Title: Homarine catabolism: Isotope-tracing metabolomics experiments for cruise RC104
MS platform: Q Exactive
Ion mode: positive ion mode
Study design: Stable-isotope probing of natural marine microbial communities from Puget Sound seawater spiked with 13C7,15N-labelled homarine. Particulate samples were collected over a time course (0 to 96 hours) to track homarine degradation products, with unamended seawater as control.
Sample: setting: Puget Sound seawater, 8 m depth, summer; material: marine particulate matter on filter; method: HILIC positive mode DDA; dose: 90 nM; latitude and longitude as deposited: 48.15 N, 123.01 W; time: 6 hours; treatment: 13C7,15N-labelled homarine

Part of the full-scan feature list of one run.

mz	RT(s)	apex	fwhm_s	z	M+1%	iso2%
202.9215	1448	9.8e5	14	-	-	-
180.9639	1448	1.5e5	38	-	-	-
188.9415	1448	1.3e5	25	-	-	-
396.8653	1448	7.7e4	19	-	-	-
129.3327	1450	1.6e5	6	-	-	-
484.8954	1450	1.4e5	32	-	-	-
95.0443	1450	9.0e4	14	-	-	-
217.0877	1452	2.3e5	6	-	-	-
76.0399	1452	7.0e4	4	-	-	-
216.0962	1453	9.0e4	51	-	-	-
227.9372	1455	7.7e4	30	-	-	-
312.9073	1455	7.7e4	26	-	-	-
228.9340	1456	7.9e4	30	-	-	-
126.0776	1457	7.1e4	71	-	-	-
293.9088	1458	9.5e4	24	-	-	-
128.9690	1459	7.6e4	10	-	-	-
128.9346	1459	7.6e4	11	-	-	-
128.9800	1460	1.4e5	4	-	-	-
128.8171	1460	1.1e5	13	-	-	-
116.1073	1462	8.3e4	96	-	-	-
546.7936	1463	8.5e4	18	-	-	-
570.8087	1463	8.4e4	28	-	-	-
62.9792	1464	1.1e5	26	-	-	-
418.8472	1464	1.0e5	26	-	-	-
424.8512	1464	9.9e4	18	-	-	-
128.9338	1465	7.0e4	32	-	-	-
128.9263	1466	1.7e5	22	-	-	-
62.9825	1467	2.4e7	25	-	-	-
128.5762	1467	3.4e5	4	-	-	-
128.9742	1467	8.3e4	38	-	-	-
90.0919	1467	7.7e4	24	-	-	-
235.8501	1467	7.2e4	13	-	-	-
128.9804	1468	2.0e5	11	-	-	-
655.3310	1468	8.2e4	16	-	-	-
550.8693	1469	1.7e5	31	-	-	-
509.8498	1469	1.2e5	9	-	-	-
129.0896	1469	1.1e5	17	-	-	-
234.9407	1469	1.0e5	15	-	-	-
728.8226	1469	8.9e4	26	-	-	-
102.9746	1469	8.9e4	30	-	-	-
655.8325	1470	1.7e5	24	-	-	-
448.8507	1470	1.0e5	28	-	-	-
480.8218	1470	9.9e4	37	-	-	-
866.7572	1470	7.1e4	26	-	-	-
190.9539	1471	3.3e5	45	-	-	-
129.3325	1471	3.0e5	12	-	-	-
804.7572	1471	2.4e5	26	-	-	-
652.8567	1471	1.7e5	18	-	-	-
258.0534	1471	1.5e5	24	-	-	-
128.9330	1471	7.3e4	19	-	-	-
495.8830	1472	2.3e5	25	-	-	-
742.7571	1472	1.9e5	20	-	-	-
425.8675	1472	1.5e5	39	-	-	-
686.3311	1472	1.5e5	5	2	57	-
465.8862	1473	2.5e5	41	-	-	-
298.9222	1473	2.4e5	40	-	-	-
360.9226	1473	1.8e5	39	-	-	-
100.1125	1473	7.6e4	119	-	-	-
235.9210	1473	8.5e5	46	-	-	-
341.8853	1473	4.7e5	37	-	-	-
720.7755	1473	2.7e5	29	-	-	-
770.3134	1473	1.7e5	14	-	-	-
885.7967	1473	1.7e5	20	-	-	-
549.3668	1473	1.5e5	9	-	-	-
561.8286	1473	1.4e5	20	-	-	-
538.8766	1473	1.0e5	24	-	-	-
73.0848	1473	7.8e4	10	-	-	-
212.9358	1474	3.4e6	46	-	-	-
727.8207	1474	6.2e5	32	-	-	-
517.8651	1474	2.9e5	31	-	-	-
844.7755	1474	1.6e5	24	-	-	-
874.8052	1474	1.4e5	11	-	-	-
854.2959	1474	1.3e5	11	-	-	-
895.7849	1474	8.8e4	35	-	-	-
358.9183	1475	5.9e6	45	-	-	-
694.8478	1475	3.4e6	37	-	-	-
60.0451	1475	1.4e6	54	-	-	-
676.8114	1475	7.3e5	35	-	-	-
275.9136	1475	6.2e5	42	-	-	-
664.3494	1475	5.7e5	29	-	-	-
633.8505	1475	4.1e5	27	-	-	-
843.3049	1475	2.9e5	24	-	-	-
760.7938	1475	2.8e5	32	-	-	-
864.7846	1475	2.2e5	23	-	-	-
499.8284	1475	2.1e5	27	-	-	-
571.8502	1475	1.7e5	21	-	-	-
802.7841	1475	1.2e5	24	-	-	-
593.8316	1475	1.2e5	15	-	-	-
62.9825	1476	2.7e7	11	-	-	-
654.8294	1476	1.5e6	36	-	-	-
811.8030	1476	5.0e5	26	-	-	-
636.7930	1476	4.8e5	36	-	-	-
612.8384	1476	3.8e5	23	-	-	-
506.8741	1476	3.3e5	25	-	-	-
539.8472	1476	2.6e5	16	-	-	-
354.8951	1476	2.6e5	36	-	-	-
128.9267	1476	1.9e5	10	-	-	-
832.8147	1476	1.8e5	8	-	-	-
541.8194	1476	1.6e5	17	-	-	-
826.7391	1476	1.3e5	12	-	-	-
625.7887	1476	8.2e4	10	-	-	-
800.8121	1476	2.6e6	34	-	-	-
486.8387	1476	1.7e6	36	1	7	-
590.8564	1476	1.2e6	32	-	-	-
658.7749	1476	5.1e5	30	-	-	-
612.8697	1476	2.8e5	30	-	-	-
277.0980	1476	2.5e5	34	-	-	-
759.8227	1476	2.4e5	19	-	-	-
381.8778	1476	2.1e5	35	-	-	-
623.8290	1476	2.1e5	30	-	-	-
764.7387	1476	1.6e5	16	-	-	-
667.7925	1476	1.2e5	12	-	-	-
572.8514	1476	1.1e5	18	-	-	-
865.2856	1476	9.1e4	8	-	-	-
128.8763	1477	4.0e5	4	-	-	-
319.9034	1477	3.9e5	40	-	-	-
129.0302	1477	3.6e5	11	-	-	-
790.8237	1477	2.2e5	18	-	-	-
820.8208	1477	2.0e5	28	-	-	-
147.9981	1477	1.9e5	22	-	-	-
791.7932	1477	1.6e5	12	-	-	-
404.8865	1477	1.2e5	35	-	-	-
488.8691	1477	1.2e5	38	-	-	-
209.9726	1477	1.0e5	27	-	-	-
749.3337	1477	8.1e4	17	-	-	-
62.9561	1477	7.3e4	25	-	-	-
656.8336	1477	7.1e4	25	-	-	-
236.0714	1478	1.4e6	38	1	13	-
842.8032	1478	9.7e5	29	-	-	-
685.8296	1478	7.0e5	32	-	-	-
706.3406	1478	4.3e5	30	2	72	-
696.8208	1478	3.3e5	25	-	-	-
129.3321	1478	3.2e5	4	-	-	-
801.3136	1478	3.1e5	23	-	-	-
633.3492	1478	2.9e5	19	-	-	-
393.8640	1478	2.7e5	30	-	-	-
447.8495	1478	2.4e5	25	-	-	-
874.3051	1478	2.2e5	24	-	-	-
360.8779	1478	2.2e5	6	-	-	-
497.8554	1478	1.9e5	13	-	-	-
718.8024	1478	1.7e5	14	-	-	-
602.3487	1478	1.5e5	11	-	-	-
560.3579	1478	1.1e5	31	-	-	-
740.7846	1478	9.4e4	16	-	-	-
296.9180	1479	1.1e7	46	-	-	-
663.8477	1479	2.5e6	33	1	14	-
592.8290	1479	8.3e5	36	-	-	-
738.8117	1479	8.2e5	34	1	20	-
592.8031	1479	4.9e5	30	-	-	-
128.5761	1479	3.2e5	12	-	-	-
675.8407	1479	2.1e5	24	-	-	-
475.8738	1479	2.1e5	24	-	-	-
550.8377	1479	1.5e5	18	-	-	-
591.8584	1479	1.4e5	22	-	-	-
398.8850	1479	1.4e5	20	-	-	-
553.8139	1479	1.0e5	32	-	-	-
234.9402	1479	1.0e5	8	-	-	-
813.7752	1479	1.0e5	29	-	-	-
812.8046	1479	8.7e4	19	-	-	-
613.3398	1479	8.3e4	22	-	-	-
855.7661	1479	7.8e4	16	-	-	-
821.3226	1479	7.7e4	13	-	-	-
572.8201	1479	7.3e4	9	-	-	-
64.0165	1480	9.4e6	33	-	-	-
873.8033	1480	7.5e5	28	-	-	-
82.0269	1480	5.1e5	25	-	-	-
832.3139	1480	2.5e5	26	-	-	-
875.7756	1480	1.2e5	21	-	-	-
128.9715	1480	9.8e4	12	-	-	-
447.3481	1480	8.6e4	18	-	-	-
446.8461	1481	3.9e6	36	-	-	-
778.8301	1481	2.2e6	37	1	13	6
747.8300	1481	1.7e6	31	1	16	-
105.0427	1481	7.9e5	23	-	-	-
530.8285	1481	7.6e5	34	-	-	-
748.3316	1481	4.0e5	24	2	69	-
276.9144	1481	3.7e5	41	-	-	-
420.8669	1481	3.4e5	36	-	-	-
129.3326	1481	2.8e5	13	-	-	-
435.8552	1481	2.5e5	25	-	-	-
581.8382	1481	2.5e5	30	-	-	-
833.7844	1481	1.9e5	7	-	-	-
644.3400	1481	1.6e5	24	2	80	-
128.8170	1481	1.3e5	17	-	-	-
128.9691	1481	1.2e5	21	-	-	-
729.7930	1481	1.1e5	18	-	-	-
605.7925	1481	1.0e5	25	-	-	-
168.9598	1481	1.0e5	26	-	-	-
274.9101	1482	2.4e7	43	-	-	-
340.8819	1482	1.1e7	41	-	-	-
526.8832	1482	9.3e6	41	1	8	-
380.8744	1482	5.7e6	38	-	-	-
548.8651	1482	4.7e6	38	1	10	-
402.8822	1482	4.5e6	41	1	6	-
464.8828	1482	3.9e6	41	-	-	-
486.8647	1482	3.0e6	37	1	6	-
252.9282	1482	2.3e6	42	-	-	-
621.8565	1482	2.3e6	32	1	14	-
570.8471	1482	2.0e6	36	-	-	-
789.8211	1482	1.3e6	29	-	-	-
